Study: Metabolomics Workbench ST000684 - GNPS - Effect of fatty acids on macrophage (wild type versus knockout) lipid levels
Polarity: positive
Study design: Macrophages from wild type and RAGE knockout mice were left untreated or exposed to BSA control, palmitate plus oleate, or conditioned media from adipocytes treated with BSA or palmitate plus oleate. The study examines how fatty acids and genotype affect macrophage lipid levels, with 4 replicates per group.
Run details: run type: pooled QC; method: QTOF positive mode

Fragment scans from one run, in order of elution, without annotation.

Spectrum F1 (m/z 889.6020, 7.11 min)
strong (>30%): 799.5107 788.6223 219.1742 184.0710
medium (5-30%): 829.4927 798.5222 798.4802 789.6117 743.4658 743.4381 742.4544 704.3871 686.3968 686.3739 581.3563 564.3565 525.2870 524.3051 524.2675 362.1781 185.0741 163.1141
weak (<5%): 807.6351 748.5505 581.3326 580.3269 468.2154 363.1704

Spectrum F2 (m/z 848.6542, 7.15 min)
strong (>30%): 848.6547 790.6215
medium (5-30%): 789.6161 184.0728
weak (<5%): 185.0762

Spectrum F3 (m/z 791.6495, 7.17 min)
strong (>30%): 606.5539 185.0759 184.0733
medium (5-30%): 605.5485 186.0782
weak (<5%): 789.0950

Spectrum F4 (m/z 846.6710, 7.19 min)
strong (>30%): 788.6168
medium (5-30%): 846.6672 184.0729

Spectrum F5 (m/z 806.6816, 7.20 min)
strong (>30%): 806.6702
medium (5-30%): 665.5820 416.3254 184.0722
weak (<5%): 803.9824 788.6562 788.6227 748.6219 748.5937 664.5621 637.5590 626.5950 621.5969 607.5497 579.5355 419.3271 418.2799 417.3267 417.2957 415.3238 415.3000 392.2902 391.3233 391.2811 390.3012 390.2685 389.3047 264.2703

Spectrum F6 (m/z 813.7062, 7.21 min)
strong (>30%): 185.0761 184.0728
medium (5-30%): 811.0701 795.6677 186.0774
weak (<5%): 124.9997

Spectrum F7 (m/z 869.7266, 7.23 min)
strong (>30%): 811.6688
medium (5-30%): 869.7168 684.5999 184.0727
weak (<5%): 812.6704

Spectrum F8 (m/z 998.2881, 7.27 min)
strong (>30%): 998.2901
medium (5-30%): 963.2522 503.1043 445.1207 429.0840 371.1011 355.0683 341.0186
weak (<5%): 947.2347 741.1904 720.5614 519.1384 415.0285 297.0834 281.0506 266.9982 223.0625 221.0837 207.0318

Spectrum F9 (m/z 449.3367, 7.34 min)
strong (>30%): 449.3368 59.0631
medium (5-30%): 419.3127
weak (<5%): 431.3382 419.8172 410.7982 171.1429

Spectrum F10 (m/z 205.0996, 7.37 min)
strong (>30%): 149.0223
medium (5-30%): 163.9669 121.0265 93.0362
weak (<5%): 187.9950 145.0568

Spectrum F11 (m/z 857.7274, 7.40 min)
strong (>30%): 799.6649
medium (5-30%): 857.7212 184.0731
weak (<5%): 798.5720 797.6017 716.6280 716.6074

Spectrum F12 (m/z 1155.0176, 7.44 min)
strong (>30%): 1155.0214 589.4774 588.5312

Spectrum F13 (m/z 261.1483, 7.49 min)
strong (>30%): 261.1490 158.9945 98.9759
medium (5-30%): 201.0740 159.9967 159.9675 159.0342 139.9962 99.9798 93.0710
weak (<5%): 160.0023 159.0147 141.0116

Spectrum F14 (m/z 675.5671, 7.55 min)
strong (>30%): 616.1664 577.5162 387.2923 328.3275 328.2989
medium (5-30%): 658.5645 616.1902 184.0642 131.0857 59.0655

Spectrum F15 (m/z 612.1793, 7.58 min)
strong (>30%): 612.1812 577.5074
medium (5-30%): 595.5350 576.5111 357.0655 356.0755 355.0732 341.2931 340.2926 339.2865 338.2687 337.2769 315.2786 314.2760 313.2684 312.2617 311.2595
weak (<5%): 595.5037 283.0465 281.0577 268.9915 267.0036 221.0782

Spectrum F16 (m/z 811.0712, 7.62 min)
strong (>30%): 787.6689 752.5788 751.5787 628.5945 627.5862 184.0726
medium (5-30%): 776.5858 750.5807 670.5872 649.6330 648.6350 631.6110 626.5830
weak (<5%): 793.6968 776.6155 652.6082 652.5834 649.5931 630.6257 630.6035 626.5194 146.9825

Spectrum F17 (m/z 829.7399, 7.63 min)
strong (>30%): 829.7328
medium (5-30%): 667.6392 649.6305 184.0729
weak (<5%): 813.6740 811.7156 786.5460 769.5256 666.6400 648.6396 648.6145 631.6201 185.0763

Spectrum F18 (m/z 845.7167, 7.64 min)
strong (>30%): 787.6683
medium (5-30%): 845.7166 184.0726

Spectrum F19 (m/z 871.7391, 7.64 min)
strong (>30%): 813.6827
medium (5-30%): 871.7374 184.0726
weak (<5%): 814.6833

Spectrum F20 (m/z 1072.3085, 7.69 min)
strong (>30%): 1072.3092
medium (5-30%): 1037.2722 503.1054 445.1205 429.0897 371.1021 355.0702 341.0186
weak (<5%): 1038.2736 1021.2433 815.2125 799.1854 577.1277 519.1400 415.0370 297.0828 281.0515 266.9995 223.0638 221.0839

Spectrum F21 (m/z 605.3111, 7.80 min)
strong (>30%): 605.3156
medium (5-30%): 335.1778 279.1132 265.2728 264.2674
weak (<5%): 587.5991 587.5679 587.5447 575.5973 573.5626 573.5461 570.5582 549.2469 493.1831 437.1267 361.0951 343.0979 343.0822 316.2921 297.1188 282.2791 271.2061 243.1773 241.0720 225.0684 223.0551 215.1444 159.0815

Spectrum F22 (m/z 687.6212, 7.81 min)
strong (>30%): 670.5528 652.5395 392.2869 391.2840 340.2919 339.2894 279.1583 149.0225
medium (5-30%): 670.4191 586.5538 551.5016 414.3173 413.3026 388.2921 387.2879 314.2608 313.2653 313.2454 296.2466 295.2434 280.1628 206.0858 205.0849 167.0333 150.0241
weak (<5%): 315.2651 261.1422 121.1024

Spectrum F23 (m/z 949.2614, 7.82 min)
strong (>30%): 949.2665
medium (5-30%): 914.7479 866.6819
weak (<5%): 946.6835 931.7520 931.7070 914.7837 896.7588 896.7404 889.6163 889.5706 878.7455 806.6446 790.6359 631.4975 625.6487 624.6229 620.5358 618.4939 617.5091 616.5055 616.4841 615.5138 614.4865 602.5110 573.4955 140.0635 59.0623

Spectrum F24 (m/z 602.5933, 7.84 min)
strong (>30%): 602.5933 567.5573 329.3275 313.2741
medium (5-30%): 585.5705
weak (<5%): 314.2786

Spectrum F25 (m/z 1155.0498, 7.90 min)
strong (>30%): 1155.0592 1138.8168 1137.8241 586.5418 551.5057
medium (5-30%): 1137.7858 1120.8422 1120.7883 1119.8154 1119.7689 1025.7303 1025.6852 958.7325 957.7571 651.6328 634.6410 633.6263 632.6577 632.6232 618.5022 617.5215 617.4919 615.6149 569.5166 560.5394 560.5077 559.5262 313.2722

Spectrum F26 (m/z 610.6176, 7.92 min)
strong (>30%): 610.6118 592.6222 592.5742 575.5131
medium (5-30%): 593.5563 593.5149 592.4662 577.5233 575.5578 575.4915 561.5293 543.5179 495.4362 356.0508 339.2929 339.2779 337.2716 328.3263 313.2681 311.2546 280.3243 59.0628
weak (<5%): 593.5988 354.3204 329.3136 310.2466 283.2599 237.2212

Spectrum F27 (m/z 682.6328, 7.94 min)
strong (>30%): 682.6262 665.4561 88.1126
medium (5-30%): 664.6235 609.3992 553.3314 497.2706
weak (<5%): 617.5156 608.3970 552.3388 552.3216 496.2709 441.2093 88.0767

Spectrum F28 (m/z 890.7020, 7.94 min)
strong (>30%): 890.6993 612.5577 577.5203 339.2893 313.2739 279.1593
medium (5-30%): 595.5364 205.0856 149.0230
weak (<5%): 832.6624 831.5860 803.6872 184.0733

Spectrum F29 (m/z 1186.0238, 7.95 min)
strong (>30%): 1186.0190 617.5119 591.4976
weak (<5%): 618.5122

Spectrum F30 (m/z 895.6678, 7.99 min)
strong (>30%): 617.5120
medium (5-30%): 808.6208 301.1403
weak (<5%): 417.3349 184.0734
